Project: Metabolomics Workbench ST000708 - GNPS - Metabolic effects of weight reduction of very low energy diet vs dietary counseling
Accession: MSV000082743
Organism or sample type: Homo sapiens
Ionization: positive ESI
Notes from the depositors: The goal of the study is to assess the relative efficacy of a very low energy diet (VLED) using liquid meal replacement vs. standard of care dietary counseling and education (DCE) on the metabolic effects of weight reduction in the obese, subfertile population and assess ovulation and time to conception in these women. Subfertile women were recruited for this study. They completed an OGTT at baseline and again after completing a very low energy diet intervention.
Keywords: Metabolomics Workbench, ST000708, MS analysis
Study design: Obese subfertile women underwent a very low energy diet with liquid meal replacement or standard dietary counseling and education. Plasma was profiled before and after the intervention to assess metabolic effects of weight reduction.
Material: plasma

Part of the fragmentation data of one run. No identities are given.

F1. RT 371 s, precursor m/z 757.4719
184.074=100
124.999=10
757.471=6
576.515=5
496.338=5

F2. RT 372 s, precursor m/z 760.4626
184.073=100
185.076=55
186.077=30
758.151=14
125.000=7

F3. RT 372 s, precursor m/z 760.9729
184.074=100
185.076=29
186.078=13
124.999=5
758.154=4

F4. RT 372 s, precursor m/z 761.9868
184.073=100
185.076=40
186.077=28
125.000=5
187.081=4

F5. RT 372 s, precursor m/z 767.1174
758.566=100
184.073=23
759.568=20

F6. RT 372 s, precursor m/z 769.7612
758.568=100
759.570=28
184.073=27
721.477=19
597.483=12
502.332=4
598.493=4
575.497=4
722.485=3

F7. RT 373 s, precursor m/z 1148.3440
780.549=100
758.564=80
1148.333=30
781.552=18
759.569=12
721.477=9
184.072=8
597.482=5

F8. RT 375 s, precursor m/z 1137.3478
758.569=100
759.580=12
184.076=5
758.626=4

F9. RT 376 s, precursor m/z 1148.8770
780.546=100
781.552=61
759.573=49
758.554=49
758.583=47
1148.871=34
721.480=15
502.327=8
184.071=7
784.615=5

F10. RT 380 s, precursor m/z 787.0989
184.073=100
185.076=32
186.078=15
579.537=4
125.000=3

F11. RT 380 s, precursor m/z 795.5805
784.586=100
795.584=67
184.072=20
785.584=17
623.497=10
747.481=9
747.508=4
601.512=4

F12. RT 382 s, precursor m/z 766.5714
766.566=100
625.519=47
184.073=17
580.538=7
581.541=6
339.290=3
579.532=2

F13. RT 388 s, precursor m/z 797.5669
581.540=100
184.074=100
580.538=26
780.560=18
185.077=16
579.536=15
608.565=7
361.276=4

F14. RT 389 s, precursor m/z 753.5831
753.581=100
742.572=46
694.513=25
570.523=13
705.483=11
184.073=9
743.577=2
706.481=2
580.529=2
743.559=2

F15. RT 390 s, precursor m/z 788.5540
788.544=100
603.534=16
729.479=14
647.500=5
745.476=3
605.491=3
625.518=1
184.071=1

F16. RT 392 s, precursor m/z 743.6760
184.073=100
602.522=53
185.076=41
741.208=12
503.334=10
125.000=8
502.329=6
481.347=5
601.518=5
480.345=3

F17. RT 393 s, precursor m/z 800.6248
742.573=100
800.620=27
184.073=14

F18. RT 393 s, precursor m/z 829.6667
742.569=100
184.072=12
601.519=9
829.664=5

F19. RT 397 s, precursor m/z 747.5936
747.594=100
184.073=14
704.467=10
185.077=5
186.078=3
606.496=3
584.514=1
187.084=1
164.007=1
703.497=1

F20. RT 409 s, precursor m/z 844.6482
786.600=100
844.645=24
184.073=12

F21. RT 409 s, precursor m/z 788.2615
184.073=100
185.076=37
186.078=14
786.087=8
125.000=4

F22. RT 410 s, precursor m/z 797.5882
786.599=100
184.072=36
749.510=14
787.603=13
625.516=10
656.561=7
185.077=4
502.332=3

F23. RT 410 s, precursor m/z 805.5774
805.572=100
502.328=11
506.355=7
603.534=5
663.432=4
765.461=3
718.576=2
665.458=2
663.932=1
184.073=1

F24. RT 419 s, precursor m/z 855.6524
768.553=100
627.532=97
855.657=73
797.623=9
341.304=5

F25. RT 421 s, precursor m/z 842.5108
782.496=100
739.453=36
783.534=22
842.523=19
659.543=6
784.581=4
459.216=4

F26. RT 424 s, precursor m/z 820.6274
762.600=100
820.626=92
184.073=21

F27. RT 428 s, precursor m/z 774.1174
184.072=100
185.074=29
731.486=27
762.599=21
186.077=17
763.593=10
575.509=10
632.540=10
633.551=7
632.567=5

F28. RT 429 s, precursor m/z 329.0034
98.986=100
329.004=68
174.991=31
253.006=30
176.988=26
251.001=25
181.049=7

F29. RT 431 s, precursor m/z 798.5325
798.544=100
184.073=30
755.495=16
657.560=15
391.286=6
655.557=6
185.077=6
657.508=4
656.558=3
786.588=2

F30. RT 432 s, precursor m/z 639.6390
639.633=100
88.114=35
534.519=18
552.535=9
283.263=5
264.274=5
534.552=5
311.284=4
282.279=3

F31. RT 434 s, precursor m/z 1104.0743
534.525=100
552.545=36
1104.066=32
264.275=26
579.535=23
1104.083=19
534.489=13
499.335=9
516.533=4

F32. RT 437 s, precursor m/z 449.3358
449.339=100
59.063=79

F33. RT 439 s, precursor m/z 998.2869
998.289=100
355.073=19
371.101=18
963.250=16
445.119=9
503.106=8
281.052=7
429.086=6
415.029=4
341.016=4

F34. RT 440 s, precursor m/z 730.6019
589.553=100
338.277=39
339.279=28
337.275=24
393.296=23
392.291=14
394.300=13
712.554=3

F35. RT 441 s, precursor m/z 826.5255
766.504=100
723.461=5
184.073=4
768.576=4

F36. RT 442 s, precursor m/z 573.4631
573.462=100
59.063=24
384.314=11
411.344=6

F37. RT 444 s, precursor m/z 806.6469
184.073=100
665.586=39
747.524=37
748.605=24
771.624=23
665.562=21
185.075=19
747.480=17
445.335=13
507.363=12

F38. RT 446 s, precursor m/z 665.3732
548.538=100
566.543=32
264.268=31
605.315=15
623.317=13
530.525=9
665.382=9
567.263=8
282.280=8
605.341=4

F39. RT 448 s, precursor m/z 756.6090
364.292=100
615.563=70
365.295=64
363.289=58
393.295=49
392.290=35
394.296=25
738.572=9
614.561=8
487.298=7

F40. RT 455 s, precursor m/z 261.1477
98.977=100
141.006=37
159.032=29
99.980=28
201.027=24
201.067=23
140.005=22
160.030=18
141.037=14
160.043=11

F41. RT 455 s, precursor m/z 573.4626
573.470=100
550.626=79
538.484=69
59.063=29
300.265=27
314.274=9
550.672=8
542.319=5
556.404=4

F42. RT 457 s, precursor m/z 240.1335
240.136=100
127.086=80
85.043=30
149.024=10
198.088=8
181.102=5
139.085=4
197.098=4
111.029=3
223.095=3

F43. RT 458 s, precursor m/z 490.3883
490.395=100
100.113=72
391.282=12
83.087=8
149.019=4

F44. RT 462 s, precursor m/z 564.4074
547.382=100
361.184=92
564.407=46
192.995=20
273.185=18
165.053=16
120.979=15
547.356=14
435.361=12
264.270=10

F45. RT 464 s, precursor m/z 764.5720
764.568=100
102.128=10
579.533=10
663.449=2
705.476=1
762.130=1
665.480=1
551.337=1

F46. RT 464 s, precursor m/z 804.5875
804.579=100
413.267=19
414.271=18
761.537=7
385.275=5
748.521=5
761.579=2
420.318=2
663.565=2
607.499=2

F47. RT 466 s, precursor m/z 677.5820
677.576=100
617.172=36
579.532=20
59.063=17
380.291=3
379.275=3
579.580=2

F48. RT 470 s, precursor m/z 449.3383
449.337=100
59.062=50

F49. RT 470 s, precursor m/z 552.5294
552.521=100
264.265=54
534.520=25
282.278=17
534.561=6
550.774=4
517.505=4
264.290=4

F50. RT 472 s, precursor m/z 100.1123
55.057=100
83.087=95
100.114=87
58.068=6
53.043=3

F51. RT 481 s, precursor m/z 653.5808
653.571=100
59.063=17
618.553=4
338.261=2
337.271=2
355.282=2
464.381=1
635.626=1
436.354=1
356.323=1

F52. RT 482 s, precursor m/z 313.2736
313.274=100
149.023=76
91.055=61
205.087=20
296.190=4
57.071=4
212.145=4

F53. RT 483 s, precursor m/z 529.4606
529.456=100
235.168=13
219.175=11
487.442=7
161.092=6
57.073=3
149.060=3
259.170=3
203.093=3
417.343=3

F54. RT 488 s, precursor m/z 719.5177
659.492=100
319.195=57
602.584=22
604.544=21
262.254=14
321.209=11
375.218=9
620.600=9
321.222=8
323.222=7

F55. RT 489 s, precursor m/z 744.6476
744.647=100
603.531=72
184.076=23
100.112=18
629.543=17
643.525=14
629.577=12
603.565=11
430.323=6
343.201=6

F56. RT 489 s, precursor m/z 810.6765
810.665=100
509.384=23
605.543=21
775.655=13
669.612=12
511.396=11
775.632=9
491.361=8
537.406=6
227.128=6

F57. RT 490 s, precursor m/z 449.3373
449.340=100
59.063=62
410.336=5
350.349=4
206.045=3

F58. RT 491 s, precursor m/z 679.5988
59.064=100
383.324=70
381.097=21
88.114=15
280.269=9
146.174=7

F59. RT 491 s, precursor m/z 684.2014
684.200=100
429.088=23
341.018=16
355.066=9
221.085=5
400.985=4
281.052=3
267.003=2
295.092=2
207.030=2

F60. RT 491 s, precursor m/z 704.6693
704.664=100
59.064=3

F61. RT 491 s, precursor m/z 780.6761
780.668=100
745.631=87
481.385=65
603.534=32
339.290=26
763.649=13
597.485=8
389.298=6
763.616=5
720.535=4

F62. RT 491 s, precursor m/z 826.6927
815.682=100
184.072=61
815.714=35
791.676=28
685.586=23
685.613=23
778.622=19
627.552=16
778.587=16
627.529=14

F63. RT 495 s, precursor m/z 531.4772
475.414=100
419.354=69
149.059=46
107.051=31
167.068=24
475.449=7
516.436=5
448.273=4
419.324=4
163.115=4

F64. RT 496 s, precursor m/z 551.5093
551.510=100
478.425=73
422.362=46
421.360=39
477.433=25
476.431=16
420.342=15
150.063=15
151.064=14
534.480=13

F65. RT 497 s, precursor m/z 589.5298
589.526=100
59.063=22
314.243=2
572.432=1
59.087=1
314.262=1

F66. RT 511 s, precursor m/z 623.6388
605.605=100
264.268=19
265.271=17
587.594=9
338.278=5
337.274=4
575.596=3

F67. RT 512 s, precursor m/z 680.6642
663.451=100
407.315=56
575.503=51
383.317=33
680.660=33
551.329=24
495.266=19
607.393=19
381.295=12
379.287=11

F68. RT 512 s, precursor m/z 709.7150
709.717=100
88.114=20
627.541=11
604.604=9
619.472=8
622.591=6
619.525=6
619.550=6
619.503=5
264.270=4

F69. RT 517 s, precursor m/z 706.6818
706.675=100
409.336=12
407.321=11
601.526=10
59.064=6
671.604=5
629.526=5
489.402=4
630.616=4
704.427=4

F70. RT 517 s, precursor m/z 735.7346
735.732=100
88.113=29
630.616=20
648.626=12
618.628=3
262.247=3

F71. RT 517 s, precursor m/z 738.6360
619.510=100
738.640=93
88.114=14
563.444=5
703.558=4

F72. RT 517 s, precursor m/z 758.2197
758.221=100
281.051=18
503.106=14
429.089=10
341.018=8
415.037=6
355.069=6
221.084=4
147.066=2
326.966=2

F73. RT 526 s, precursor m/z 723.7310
723.734=100
88.113=21
618.624=15
663.462=13
706.514=11
636.634=5
608.574=3
625.518=3
607.414=2
607.389=2

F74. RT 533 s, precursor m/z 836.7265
801.696=100
545.453=43
521.457=24
549.489=22
819.676=19
573.490=18
601.513=13
577.520=11
651.535=11
547.469=11

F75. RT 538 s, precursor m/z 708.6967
708.698=100
435.350=18
575.501=15
409.330=12
411.348=11
59.063=10
673.608=6
603.529=6
632.634=4
411.385=3

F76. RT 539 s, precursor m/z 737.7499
737.749=100
702.578=30
88.113=18
632.631=11
432.285=9
178.999=6
650.641=6
579.533=4
720.577=4
431.287=4

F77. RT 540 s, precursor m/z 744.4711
599.505=100
744.463=86
272.923=19
609.190=10
603.537=9
600.506=7
591.178=6
184.073=5
310.308=3

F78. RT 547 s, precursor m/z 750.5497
750.555=100
709.381=25
88.112=11
715.596=3
361.275=3
617.169=3
221.049=2
609.518=2
617.191=1
733.492=1

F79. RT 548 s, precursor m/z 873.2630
873.273=100
856.705=11
575.494=8
617.517=6
856.736=6
707.451=5
579.519=5
576.509=5
59.061=4
591.515=4

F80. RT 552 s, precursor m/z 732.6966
732.700=100
88.113=13
184.074=2
547.335=1
697.623=1
411.375=1
730.331=1
715.671=1
715.572=1
673.120=1

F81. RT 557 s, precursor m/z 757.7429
757.744=100
100.113=26
697.588=17
337.239=7
338.244=6
83.087=2
696.596=1
397.294=1

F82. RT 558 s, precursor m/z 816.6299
756.607=100
696.584=26
337.241=9

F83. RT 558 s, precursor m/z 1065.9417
391.285=100
640.628=78
1065.930=45
675.661=33
149.023=10
279.157=8
261.153=4
167.033=4
360.355=4

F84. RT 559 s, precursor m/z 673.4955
638.624=100
638.596=56
358.332=23
639.617=9
71.086=6
358.341=3

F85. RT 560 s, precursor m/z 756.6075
756.606=100
696.586=26
337.241=15
397.300=2
100.111=2
754.199=2
483.366=1
184.070=1
337.263=1
397.274=1

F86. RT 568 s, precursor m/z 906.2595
906.256=100
429.088=15
355.069=11
341.017=5
281.052=4
221.083=3
889.226=2
503.106=1
295.101=1
207.033=1

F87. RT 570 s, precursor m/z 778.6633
743.619=100
778.662=84
473.327=23
221.048=18
725.617=11
761.632=10
461.297=6
603.522=4
193.017=4
237.042=3

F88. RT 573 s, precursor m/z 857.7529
857.762=100
601.519=24
792.556=19
762.499=13
839.737=11
774.535=11
579.528=7
839.769=6
822.622=6
601.480=3

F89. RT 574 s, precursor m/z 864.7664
864.757=100
591.496=80
847.736=44
551.501=23
519.444=12
563.463=7
565.471=6
619.529=4
567.443=4
549.491=3

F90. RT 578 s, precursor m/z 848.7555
848.756=100
592.503=15
102.129=8
550.483=8
591.489=7
551.508=6
577.513=5
575.507=4
788.665=3
577.532=3

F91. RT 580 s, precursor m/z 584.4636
241.084=100
567.444=98
297.145=62
199.074=60
511.376=38
584.456=32
567.596=9
507.329=6
255.142=5
493.364=4

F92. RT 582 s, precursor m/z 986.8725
986.875=100
88.113=7
822.663=3
678.478=3
356.076=1
677.476=1
678.459=1
969.811=1
926.810=1

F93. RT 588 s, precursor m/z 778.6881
778.683=100
743.619=40
473.329=13
221.049=8
481.427=6
521.457=6
505.425=6
479.411=6
577.517=6
507.441=5

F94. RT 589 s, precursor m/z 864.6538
864.655=100
591.500=24
551.505=12
847.736=5
605.550=4
577.519=4
847.768=3
745.628=3
829.720=3
579.543=2

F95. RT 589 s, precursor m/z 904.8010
904.790=100
887.772=23
605.515=19
591.537=10
631.518=10
577.522=6
869.746=6
822.666=5
587.498=5
619.534=5

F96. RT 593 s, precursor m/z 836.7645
836.756=100
88.113=12
577.518=7
605.550=5
551.501=3
549.492=3
579.531=3
523.459=1
716.468=1
563.498=1

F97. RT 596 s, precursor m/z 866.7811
866.768=100
551.502=24
593.515=15
575.503=13
579.532=9
521.450=7
605.546=6
797.665=4
577.510=4
521.482=4

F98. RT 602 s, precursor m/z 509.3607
509.362=100
197.078=30
135.112=6
189.159=5
477.340=4
197.104=3
257.228=2
237.106=2
151.075=2
223.092=2

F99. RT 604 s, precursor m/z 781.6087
781.606=100
552.503=17
197.081=15
508.448=12
551.499=10
524.479=10
510.456=6
507.446=6
509.439=5
536.463=5

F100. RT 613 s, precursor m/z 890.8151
890.807=100
579.533=16
88.114=14
877.716=9
873.737=6
873.770=2
617.506=2
887.960=2
577.520=2
100.115=2

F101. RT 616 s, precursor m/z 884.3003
563.503=100
580.827=62
579.829=45
581.835=41
612.886=37
851.716=36
579.806=35
537.494=31
867.753=28
851.682=26

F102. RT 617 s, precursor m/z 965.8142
965.812=100
880.735=17
905.766=13
905.738=8
599.492=7
880.714=7
601.524=4
623.443=3
292.231=3
601.492=2

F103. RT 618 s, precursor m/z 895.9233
860.697=100
813.727=76
878.808=58
551.486=34
551.503=34
116.143=31
88.118=30
591.808=24
623.496=12
551.536=11

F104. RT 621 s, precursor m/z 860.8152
563.503=100
561.487=82
601.518=70
587.503=56
575.503=47
843.741=23
573.486=20
603.534=15
565.518=14
589.517=14

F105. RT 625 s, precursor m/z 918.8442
918.846=100
613.890=59
614.895=50
88.113=32
612.887=4
615.897=2

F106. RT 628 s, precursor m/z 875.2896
575.501=100
601.517=97
577.516=94
602.521=89
576.505=85
578.520=78
858.760=27
603.532=10
604.537=9
857.756=9

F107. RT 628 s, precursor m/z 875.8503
602.520=100
576.505=94
578.520=88
575.501=69
601.517=65
577.517=63
858.760=43
604.535=16
574.491=14
840.750=8

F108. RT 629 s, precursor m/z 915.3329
915.330=100
611.879=52
610.871=48
612.884=33
613.889=14
609.865=5
614.894=2

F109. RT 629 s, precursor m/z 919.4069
614.893=100
613.890=65
615.897=10
612.884=6

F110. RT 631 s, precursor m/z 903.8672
604.532=100
603.527=93
605.541=70
602.520=69
606.544=62
886.785=59
601.511=42
600.507=16
607.558=8
630.546=8

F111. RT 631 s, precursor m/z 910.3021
910.304=100
607.855=18
606.851=17
608.858=15
605.840=15
609.865=13
610.872=10
627.538=5
628.533=5
611.883=5

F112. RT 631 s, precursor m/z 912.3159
912.313=100
608.862=19
609.867=18
607.856=16
591.532=15
610.869=12
611.878=10
565.523=5
895.779=5
612.879=4

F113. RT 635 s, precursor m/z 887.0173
589.514=100
587.503=95
601.511=95
591.537=28
613.512=19
563.517=18
869.751=17
869.781=15
585.492=15
604.536=11

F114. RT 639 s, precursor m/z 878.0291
578.520=100
604.536=90
577.516=74
603.533=56
576.505=48
580.535=43
575.502=30
579.532=27
860.777=13
606.550=7

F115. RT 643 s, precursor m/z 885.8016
885.797=100
602.519=22
538.524=18
868.782=17
601.513=14
537.525=10
612.541=10
626.524=5
611.540=4
628.531=3

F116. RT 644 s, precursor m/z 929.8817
630.554=100
628.537=78
912.808=78
606.553=55
632.569=49
629.549=48
627.534=38
605.549=31
602.521=30
604.538=26

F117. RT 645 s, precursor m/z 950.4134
950.406=100
645.945=38
613.894=22
646.963=6
644.936=4
614.891=4
865.765=2
890.724=2

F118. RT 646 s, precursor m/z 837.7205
837.726=100
564.531=16
563.531=13
538.527=9
562.528=6
539.529=6
540.528=6
565.545=4
578.511=3
820.781=3
